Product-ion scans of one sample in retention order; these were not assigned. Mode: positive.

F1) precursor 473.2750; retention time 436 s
| m/z | rel. int. |
|---|---|
| 473.274 | 46 |
| 471.328 | 100 |
| 457.350 | 18 |
| 456.339 | 24 |
| 455.334 | 38 |
| 417.207 | 33 |
| 399.199 | 31 |
| 399.163 | 20 |
| 372.206 | 22 |
| 371.206 | 43 |
| 344.132 | 37 |
| 343.135 | 48 |
| 343.087 | 23 |
| 317.124 | 31 |
| 315.135 | 98 |
| 305.255 | 19 |
| 288.062 | 20 |
| 287.077 | 36 |
| 285.250 | 18 |
| 263.245 | 18 |
| 262.106 | 22 |
| 261.117 | 28 |
| 261.088 | 44 |
| 233.121 | 25 |
| 231.007 | 32 |
| 213.076 | 21 |
| 213.007 | 32 |
| 203.014 | 36 |
| 191.095 | 20 |
| 185.006 | 19 |
| 169.087 | 18 |
| 166.991 | 21 |
| 166.952 | 23 |
| 160.013 | 26 |
| 113.028 | 23 |
| 95.069 | 18 |

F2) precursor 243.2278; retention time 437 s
| m/z | rel. int. |
|---|---|
| 243.230 | 100 |
| 227.100 | 21 |
| 207.117 | 23 |
| 201.021 | 17 |
| 187.154 | 21 |
| 159.124 | 15 |
| 131.102 | 27 |
| 103.073 | 21 |
| 85.093 | 36 |

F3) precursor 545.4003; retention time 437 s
| m/z | rel. int. |
|---|---|
| 545.399 | 100 |
| 543.389 | 2 |
| 543.330 | 2 |
| 542.431 | 3 |
| 542.351 | 2 |
| 526.351 | 2 |
| 524.335 | 2 |
| 507.370 | 2 |
| 501.379 | 2 |
| 484.337 | 2 |
| 397.304 | 2 |
| 367.269 | 2 |
| 349.261 | 2 |
| 338.103 | 6 |
| 337.098 | 23 |
| 337.047 | 5 |
| 317.087 | 2 |
| 313.279 | 2 |
| 308.273 | 2 |
| 307.270 | 3 |
| 304.213 | 2 |
| 289.196 | 2 |
| 285.193 | 2 |
| 261.096 | 2 |
| 255.063 | 2 |
| 249.155 | 2 |
| 233.079 | 3 |
| 233.043 | 2 |
| 218.161 | 2 |
| 181.128 | 2 |
| 165.162 | 2 |
| 163.078 | 2 |
| 161.137 | 3 |
| 149.056 | 2 |
| 141.132 | 2 |
| 115.068 | 4 |

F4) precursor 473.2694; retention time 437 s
| m/z | rel. int. |
|---|---|
| 471.318 | 100 |
| 439.340 | 19 |
| 438.367 | 13 |
| 437.353 | 13 |
| 417.217 | 16 |
| 399.205 | 17 |
| 373.222 | 36 |
| 372.228 | 18 |
| 371.209 | 52 |
| 343.135 | 44 |
| 317.158 | 20 |
| 317.135 | 15 |
| 315.145 | 40 |
| 305.090 | 15 |
| 293.219 | 17 |
| 287.076 | 39 |
| 285.241 | 16 |
| 281.223 | 15 |
| 273.257 | 14 |
| 263.227 | 16 |
| 261.105 | 59 |
| 261.070 | 14 |
| 241.054 | 14 |
| 230.999 | 13 |
| 217.201 | 13 |
| 203.020 | 16 |
| 184.981 | 14 |
| 175.020 | 26 |
| 173.119 | 13 |
| 169.070 | 14 |
| 162.132 | 13 |
| 149.100 | 15 |
| 141.069 | 17 |
| 139.003 | 18 |
| 113.021 | 31 |
| 90.075 | 17 |

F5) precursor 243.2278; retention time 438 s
| m/z | rel. int. |
|---|---|
| 187.175 | 94 |
| 173.141 | 82 |
| 162.030 | 100 |
| 141.066 | 27 |
| 80.084 | 37 |

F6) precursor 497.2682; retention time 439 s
| m/z | rel. int. |
|---|---|
| 497.272 | 100 |
| 495.393 | 5 |
| 495.341 | 4 |
| 495.249 | 59 |
| 494.384 | 4 |
| 479.408 | 4 |
| 479.361 | 5 |
| 477.405 | 4 |
| 463.379 | 6 |
| 442.207 | 3 |
| 441.211 | 18 |
| 440.221 | 4 |
| 393.171 | 3 |
| 385.145 | 7 |
| 385.105 | 4 |
| 366.180 | 4 |
| 365.189 | 5 |
| 319.223 | 3 |
| 295.220 | 3 |
| 291.185 | 3 |
| 284.173 | 3 |
| 269.231 | 4 |
| 263.053 | 4 |
| 261.105 | 4 |
| 240.247 | 4 |
| 223.142 | 4 |
| 221.061 | 3 |
| 213.075 | 3 |
| 195.100 | 4 |
| 192.980 | 5 |
| 177.163 | 4 |
| 177.108 | 5 |
| 160.944 | 3 |
| 133.085 | 4 |
| 133.062 | 3 |
| 117.095 | 4 |

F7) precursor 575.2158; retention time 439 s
| m/z | rel. int. |
|---|---|
| 573.428 | 13 |
| 573.398 | 15 |
| 573.346 | 12 |
| 509.317 | 7 |
| 447.284 | 14 |
| 421.207 | 8 |
| 397.346 | 6 |
| 371.247 | 10 |
| 366.257 | 6 |
| 366.136 | 13 |
| 366.053 | 6 |
| 365.124 | 68 |
| 365.015 | 6 |
| 338.103 | 9 |
| 338.046 | 9 |
| 337.105 | 100 |
| 326.197 | 6 |
| 297.153 | 7 |
| 292.070 | 7 |
| 289.155 | 7 |
| 262.115 | 7 |
| 261.145 | 8 |
| 261.114 | 24 |
| 260.066 | 7 |
| 234.168 | 7 |
| 234.061 | 6 |
| 233.179 | 15 |
| 193.086 | 9 |
| 180.981 | 6 |
| 175.131 | 20 |
| 173.117 | 6 |
| 171.100 | 8 |
| 163.116 | 8 |
| 145.048 | 6 |
| 117.091 | 14 |
| 99.047 | 6 |

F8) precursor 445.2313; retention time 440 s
| m/z | rel. int. |
|---|---|
| 445.232 | 100 |
| 443.333 | 63 |
| 443.220 | 12 |
| 430.321 | 7 |
| 429.297 | 6 |
| 428.349 | 5 |
| 427.370 | 13 |
| 419.366 | 5 |
| 387.147 | 8 |
| 371.135 | 5 |
| 346.092 | 6 |
| 333.081 | 7 |
| 325.189 | 6 |
| 315.096 | 16 |
| 299.241 | 8 |
| 295.143 | 5 |
| 292.232 | 7 |
| 287.193 | 5 |
| 286.173 | 5 |
| 284.280 | 6 |
| 268.174 | 8 |
| 267.163 | 5 |
| 259.013 | 7 |
| 251.181 | 7 |
| 250.188 | 10 |
| 233.078 | 11 |
| 211.143 | 6 |
| 205.077 | 7 |
| 197.082 | 10 |
| 179.068 | 6 |
| 175.147 | 10 |
| 141.096 | 9 |
| 133.100 | 8 |
| 131.078 | 11 |
| 121.105 | 7 |
| 97.061 | 7 |

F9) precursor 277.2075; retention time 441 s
| m/z | rel. int. |
|---|---|
| 277.211 | 100 |
| 274.135 | 10 |
| 215.042 | 17 |
| 201.053 | 16 |
| 105.074 | 8 |

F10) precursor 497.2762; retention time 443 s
| m/z | rel. int. |
|---|---|
| 495.402 | 15 |
| 495.341 | 19 |
| 495.259 | 29 |
| 495.197 | 21 |
| 494.316 | 15 |
| 477.364 | 20 |
| 476.381 | 14 |
| 476.314 | 14 |
| 442.210 | 25 |
| 441.521 | 18 |
| 441.206 | 100 |
| 403.324 | 16 |
| 387.273 | 16 |
| 385.133 | 21 |
| 377.267 | 17 |
| 323.114 | 20 |
| 312.078 | 14 |
| 296.228 | 16 |
| 295.221 | 74 |
| 277.210 | 49 |
| 270.139 | 18 |
| 267.158 | 21 |
| 263.071 | 19 |
| 261.109 | 13 |
| 251.129 | 23 |
| 243.096 | 28 |
| 233.048 | 14 |
| 209.154 | 19 |
| 183.214 | 23 |
| 183.165 | 37 |
| 175.110 | 17 |
| 173.120 | 19 |
| 161.135 | 17 |
| 133.063 | 16 |
| 119.083 | 17 |
| 109.085 | 21 |

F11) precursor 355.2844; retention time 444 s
| m/z | rel. int. |
|---|---|
| 355.289 | 100 |
| 353.249 | 11 |
| 338.306 | 9 |
| 335.282 | 7 |
| 335.260 | 12 |
| 332.272 | 19 |
| 331.294 | 11 |
| 331.271 | 12 |
| 313.288 | 11 |
| 285.257 | 11 |
| 281.690 | 5 |
| 281.121 | 7 |
| 214.152 | 6 |
| 212.200 | 14 |
| 203.040 | 16 |
| 141.109 | 7 |
| 135.123 | 12 |

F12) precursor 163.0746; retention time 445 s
| m/z | rel. int. |
|---|---|
| 163.073 | 100 |
| 106.031 | 15 |
| 105.035 | 31 |

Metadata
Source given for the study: environmental samples
Instrument: maXis
Setting: temperate forest facility
Material: soil swab near human cadaver
Treatment: cadaver decomposition
Method: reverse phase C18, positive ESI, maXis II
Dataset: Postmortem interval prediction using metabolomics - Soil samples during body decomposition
